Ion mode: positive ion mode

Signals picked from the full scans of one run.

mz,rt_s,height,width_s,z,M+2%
616.300,419,1.7e1,3,-,-
557.176,419,5.1e1,4,1,-
599.319,419,3.9e1,6,-,-
557.168,420,5.0e1,5,1,-
159.968,420,1.8e1,7,-,-
113.967,421,6.4e1,65,-,-
169.981,421,2.0e1,4,-,-
156.969,422,2.0e1,4,-,-
171.998,422,1.8e1,3,-,-
141.961,422,3.1e1,3,-,-
112.018,423,3.3e1,62,-,-
139.989,423,2.0e1,7,-,-
430.009,424,3.3e1,4,-,-
330.076,424,3.1e1,4,-,-
234.031,424,1.8e1,4,-,-
115.967,424,1.8e1,11,-,-
714.081,425,6.0e1,5,-,-
330.083,425,3.7e1,5,-,-
128.955,425,6.3e1,16,-,-
712.222,428,4.4e1,3,1,-
475.343,428,2.0e1,4,-,-
361.289,428,1.6e1,3,-,-
213.155,428,6.5e1,7,-,-
708.382,428,5.0e1,5,-,-
682.433,428,3.8e1,4,-,-
302.075,428,3.3e1,5,-,-
135.117,428,3.3e1,4,-,-
717.379,428,2.5e1,5,-,-
1094.520,428,1.9e1,3,-,-
683.423,428,1.6e1,3,-,-
367.190,429,7.3e1,5,-,-
307.093,429,6.7e1,7,-,-
159.121,429,6.2e1,3,-,-
177.131,429,5.8e1,6,-,-
603.431,429,5.6e1,4,1,-
506.363,429,3.9e1,5,-,-
487.349,429,3.5e1,4,-,-
265.222,429,2.6e1,3,-,-
719.374,429,2.1e1,4,-,-
382.154,429,2.0e1,7,-,-
386.166,429,2.0e1,3,-,-
469.341,429,1.9e1,3,-,-
908.304,429,1.6e1,4,-,-
360.281,429,6.3e1,6,-,-
621.444,429,5.9e1,5,-,-
277.220,429,3.5e1,4,-,-
133.105,429,3.4e1,7,-,-
135.122,429,3.3e1,6,-,-
347.263,429,1.9e1,5,-,-
586.420,429,1.6e1,4,-,-
311.225,430,5.0e1,5,1,-
267.075,430,3.6e1,6,-,-
557.168,430,4.3e1,6,-,-
196.146,430,4.2e1,6,-,-
1091.510,430,3.2e1,5,-,-
235.179,431,4.5e1,4,-,-
374.297,431,3.2e1,5,-,-
680.457,431,2.5e1,2,-,-
594.295,431,2.0e1,3,-,-
387.153,431,3.0e1,3,1,-
374.292,432,2.6e1,3,-,-
297.230,432,2.2e1,5,-,-
661.294,433,4.3e1,5,-,-
598.329,434,1.7e1,5,-,-
143.966,435,1.6e1,3,-,-
154.996,436,2.1e1,2,-,-
110.020,437,2.6e1,11,-,-
659.147,437,2.3e1,5,-,-
158.006,437,2.0e1,7,-,-
115.969,437,1.9e1,13,-,-
159.967,437,1.6e1,8,-,-
139.992,437,2.2e1,3,-,-
186.962,439,4.8e1,3,-,-
156.975,440,1.6e1,5,-,-
128.956,441,6.1e1,4,-,-
171.998,442,1.9e1,12,-,-
226.180,442,1.6e1,4,-,-
154.992,443,2.2e1,10,-,-
169.982,443,2.5e1,20,-,-
432.112,443,1.9e1,5,-,-
159.973,443,1.7e1,6,-,-
139.991,444,1.7e1,5,-,-
186.963,444,4.6e1,4,-,-
158.007,444,2.5e1,12,-,-
473.141,444,2.1e1,5,-,-
396.234,445,2.9e1,7,-,-
111.986,445,2.7e1,21,-,-
111.989,446,2.2e1,5,-,-
141.962,447,3.7e1,3,-,-
110.020,448,2.4e1,11,-,-
145.938,448,2.1e1,6,-,-
128.956,448,5.2e1,13,-,-
139.991,450,2.2e1,5,-,-
323.088,450,5.9e1,5,1,-
100.509,450,1.7e1,3,-,-
238.070,451,2.5e1,6,-,-
115.969,451,2.0e1,4,-,-
165.130,451,6.7e1,5,-,-
147.120,451,6.1e1,7,-,-
165.133,452,7.4e1,4,-,-
525.146,452,2.5e1,6,-,-
613.305,453,5.6e1,6,-,-
1100.568,454,3.3e1,5,-,-
612.304,454,7.2e1,7,-,-
159.120,454,6.8e1,7,-,-
362.295,454,6.6e1,7,-,-
369.207,454,4.7e1,5,-,-
713.411,454,4.3e1,7,-,-
259.210,454,3.5e1,4,-,-
615.318,454,2.5e1,4,-,-
683.482,455,6.6e1,6,1,-
426.183,455,4.7e1,4,-,-
301.259,455,4.6e1,7,-,-
389.174,455,4.1e1,4,-,-
367.164,455,3.7e1,6,-,-
171.106,455,3.6e1,7,-,-
710.412,455,3.4e1,5,-,-
596.307,455,3.3e1,7,-,-
684.477,455,3.1e1,5,-,-
1044.662,455,3.0e1,6,-,-
882.479,455,2.7e1,2,-,-
723.403,455,2.4e1,5,-,-
699.437,455,1.8e1,6,-,-
125.100,455,1.7e1,7,-,-
481.322,455,5.1e1,6,1,-
712.422,455,4.8e1,5,-,-
489.362,455,4.5e1,6,1,-
376.312,455,4.0e1,7,-,-
257.233,455,3.7e1,4,-,-
167.146,455,3.4e1,6,-,-
607.467,455,2.8e1,5,-,-
661.498,455,1.9e1,3,-,-
1097.568,456,3.9e1,6,1,-
151.116,456,2.7e1,6,-,-
165.133,456,4.7e1,4,-,-
613.315,456,3.6e1,4,-,-
686.455,456,3.0e1,4,-,-
384.166,456,2.1e1,7,-,-
388.177,456,2.0e1,8,-,-
267.074,457,4.5e1,7,-,-
1102.593,457,1.8e1,4,-,-
601.332,459,7.4e1,2,-,-
269.179,459,4.8e1,3,-,-
135.120,460,5.8e1,8,-,-
496.222,460,4.6e1,3,-,-
121.103,460,3.9e1,6,-,-
198.166,460,3.8e1,3,-,-
268.089,460,3.4e1,3,-,-
752.322,460,2.9e1,5,-,-
107.088,460,1.9e1,9,-,-
119.088,461,7.1e1,7,-,-
133.105,461,5.9e1,12,1,-
123.085,461,2.2e1,6,-,-
215.172,461,2.1e1,4,-,-
113.098,461,1.6e1,4,-,-
487.241,461,6.3e1,4,-,-
749.312,461,6.0e1,5,-,-
269.183,461,3.7e1,3,-,-
105.073,461,3.4e1,7,-,-
751.316,461,2.3e1,3,-,-
123.081,461,2.1e1,6,-,-
109.104,461,1.8e1,7,-,-
273.087,462,5.7e1,8,-,-
310.103,462,4.5e1,4,-,-
137.101,462,1.7e1,3,-,-
750.327,463,4.5e1,3,-,-
272.093,463,2.1e1,4,-,-
309.111,463,2.8e1,5,-,-
467.281,463,2.0e1,5,-,-
186.963,466,5.1e1,21,-,-
184.986,467,1.7e1,3,-,-
169.983,467,2.4e1,5,-,-
115.969,467,2.0e1,16,-,-
111.987,469,2.7e1,7,-,-
128.954,470,5.5e1,5,-,-
139.992,471,1.6e1,12,-,-
141.965,471,4.1e1,12,-,-
158.009,471,2.4e1,12,-,-
171.996,471,1.8e1,16,-,-
159.972,472,2.2e1,3,-,-
154.993,473,1.7e1,7,-,-
100.508,473,1.6e1,6,-,-
169.986,474,1.9e1,8,-,-
680.284,474,4.4e1,6,-,-
186.959,474,4.3e1,5,-,-
682.278,474,3.2e1,8,-,-
158.006,474,2.1e1,9,-,-
602.359,475,6.3e1,6,1,-
257.232,475,6.1e1,9,-,-
110.020,475,3.0e1,18,-,-
684.272,475,2.3e1,8,-,-
531.304,475,6.2e1,2,1,-
607.311,476,3.9e1,7,-,-
302.267,476,3.2e1,5,-,-
640.249,476,2.5e1,5,-,-
506.289,476,1.7e1,3,-,-
283.249,476,5.5e1,8,-,-
636.244,476,2.7e1,4,-,-
169.981,476,2.1e1,4,-,-
641.249,476,1.9e1,7,-,-
